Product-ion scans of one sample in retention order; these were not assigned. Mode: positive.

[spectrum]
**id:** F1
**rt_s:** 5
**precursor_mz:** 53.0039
mass/charge,I
53.002,100

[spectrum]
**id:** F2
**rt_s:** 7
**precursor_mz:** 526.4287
mass/charge,I
89.063,3
133.085,14
177.110,5
327.203,59
327.231,5
365.152,4
406.195,6
509.397,24
509.424,4
526.427,100

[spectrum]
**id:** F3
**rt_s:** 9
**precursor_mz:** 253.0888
mass/charge,I
59.062,39
88.937,3
114.953,2
116.968,68
134.978,6
152.989,3
195.036,100
253.090,11

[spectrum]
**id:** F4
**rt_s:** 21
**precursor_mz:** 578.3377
mass/charge,I
89.056,5
103.035,7
133.081,16
177.105,12
191.079,4
235.108,6
295.095,8
341.097,42
427.143,28
561.285,100

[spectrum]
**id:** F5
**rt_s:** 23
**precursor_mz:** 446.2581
mass/charge,I
112.895,69
114.895,36
116.891,25
182.056,25
184.061,28
200.070,100
326.986,33
385.977,38
410.074,24
446.255,30

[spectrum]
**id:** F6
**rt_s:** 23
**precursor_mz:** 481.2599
mass/charge,I
136.940,100
202.969,7
218.943,68
234.918,18
284.972,7
300.946,63
316.920,68
382.951,13
398.924,10
481.263,12

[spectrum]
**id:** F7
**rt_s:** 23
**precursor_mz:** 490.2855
mass/charge,I
112.895,100
114.894,23
136.942,47
260.761,25
268.835,20
292.875,53
308.853,41
340.684,20
429.945,50
490.288,23

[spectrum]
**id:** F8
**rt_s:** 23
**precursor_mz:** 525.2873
mass/charge,I
112.896,57
114.892,100
262.924,49
268.833,46
270.832,61
278.895,82
360.958,78
426.761,37
442.900,38
525.293,96

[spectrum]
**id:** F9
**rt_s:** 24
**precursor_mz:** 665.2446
mass/charge,I
136.938,41
234.920,29
292.876,70
294.874,39
302.943,34
315.133,32
316.922,41
566.764,55
647.236,48
665.246,100

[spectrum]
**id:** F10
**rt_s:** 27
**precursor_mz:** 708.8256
mass/charge,I
136.939,35
218.943,20
234.916,68
316.921,67
332.891,54
414.896,43
512.879,87
610.853,100
610.893,14
708.824,48

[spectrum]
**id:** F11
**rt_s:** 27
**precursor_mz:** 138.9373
mass/charge,I
81.058,1
94.931,19
138.938,100

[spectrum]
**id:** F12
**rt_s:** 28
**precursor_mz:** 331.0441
mass/charge,I
124.006,7
181.063,10
207.050,6
225.054,17
232.990,8
251.036,11
269.046,18
270.948,70
287.055,34
331.047,100

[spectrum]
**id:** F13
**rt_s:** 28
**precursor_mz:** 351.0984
mass/charge,I
136.940,10
176.874,5
252.918,8
253.092,5
268.996,8
269.153,4
291.082,11
291.142,6
316.206,6
351.102,100

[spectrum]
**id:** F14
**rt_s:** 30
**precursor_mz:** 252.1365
mass/charge,I
59.064,4
86.101,3
101.063,8
150.024,5
179.111,9
210.121,13
217.119,5
235.135,4
235.168,44
252.135,100

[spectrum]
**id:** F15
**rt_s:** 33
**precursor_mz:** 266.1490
mass/charge,I
105.073,4
119.082,4
192.092,7
193.092,8
204.079,6
206.114,6
220.116,5
235.136,12
249.193,4
266.151,100

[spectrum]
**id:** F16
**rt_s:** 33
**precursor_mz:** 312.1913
mass/charge,I
193.068,20
203.091,27
231.083,13
259.079,27
277.086,19
277.222,10
295.090,11
295.097,17
295.191,16
312.192,100

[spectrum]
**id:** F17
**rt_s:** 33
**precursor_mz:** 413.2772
mass/charge,I
209.131,12
232.985,28
270.953,12
275.183,16
292.205,21
293.008,36
302.191,31
353.027,100
376.259,59
413.280,62

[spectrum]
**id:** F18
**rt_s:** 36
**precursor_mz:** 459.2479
mass/charge,I
59.063,29
73.080,8
134.975,4
136.938,6
264.169,8
265.180,22
361.162,5
376.926,8
376.949,11
459.247,100

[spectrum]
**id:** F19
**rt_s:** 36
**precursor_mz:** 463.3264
mass/charge,I
88.077,11
209.128,1
292.206,1
293.183,2
302.185,4
375.051,1
376.259,100
463.328,94

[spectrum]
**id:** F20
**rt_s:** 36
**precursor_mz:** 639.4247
mass/charge,I
117.071,1
191.084,2
233.133,13
264.175,91
376.253,1
639.423,100

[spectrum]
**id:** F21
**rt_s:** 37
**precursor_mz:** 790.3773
mass/charge,I
387.178,1
404.209,1
414.216,100
415.219,95

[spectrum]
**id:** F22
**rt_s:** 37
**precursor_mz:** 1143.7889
mass/charge,I
376.259,57
392.033,1
393.285,100
751.510,36
768.535,79
1143.788,19

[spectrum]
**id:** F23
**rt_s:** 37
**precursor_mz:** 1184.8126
mass/charge,I
376.258,4
393.289,3
434.312,100
809.561,37
1184.814,16

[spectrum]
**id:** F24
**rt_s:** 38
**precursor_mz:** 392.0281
mass/charge,I
85.030,12
208.042,9
226.048,8
270.053,7
271.940,24
287.060,16
331.044,25
332.051,100
375.249,28
376.258,61

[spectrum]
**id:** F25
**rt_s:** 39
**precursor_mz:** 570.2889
mass/charge,I
116.969,12
134.978,3
195.037,94
376.260,2
517.403,1
570.283,100

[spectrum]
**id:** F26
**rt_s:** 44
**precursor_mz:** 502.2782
mass/charge,I
88.077,21
119.087,9
135.081,2
279.234,2
415.211,18
431.360,2
444.187,1
449.371,2
467.359,2
502.281,100

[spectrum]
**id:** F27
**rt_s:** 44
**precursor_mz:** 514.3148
mass/charge,I
55.057,1
83.088,2
100.113,16
119.087,7
135.082,2
281.138,1
414.216,1
415.212,13
416.218,1
514.315,100

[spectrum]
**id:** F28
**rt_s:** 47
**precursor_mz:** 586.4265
mass/charge,I
87.046,26
175.134,19
195.037,85
203.128,19
291.212,15
392.264,17
405.949,19
533.382,17
551.396,22
569.392,100

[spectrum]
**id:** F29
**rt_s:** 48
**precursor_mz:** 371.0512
mass/charge,I
59.063,71
85.031,100
86.032,18
116.967,45
195.034,83
209.194,17
311.180,19
311.221,45
312.229,49
315.134,44

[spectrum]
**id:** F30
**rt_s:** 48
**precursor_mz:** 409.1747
mass/charge,I
57.072,2
207.112,6
224.139,4
290.189,2
308.197,30
374.244,24
392.254,100
409.174,54

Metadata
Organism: Homo sapiens
Study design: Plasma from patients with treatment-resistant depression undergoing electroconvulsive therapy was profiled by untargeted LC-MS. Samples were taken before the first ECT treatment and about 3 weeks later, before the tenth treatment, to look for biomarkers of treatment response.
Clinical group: treatment-resistant depression
Method: QTOF positive mode
Treatment: electroconvulsive therapy
Time: about 3 weeks, before tenth ECT
Material: blood plasma
Dataset: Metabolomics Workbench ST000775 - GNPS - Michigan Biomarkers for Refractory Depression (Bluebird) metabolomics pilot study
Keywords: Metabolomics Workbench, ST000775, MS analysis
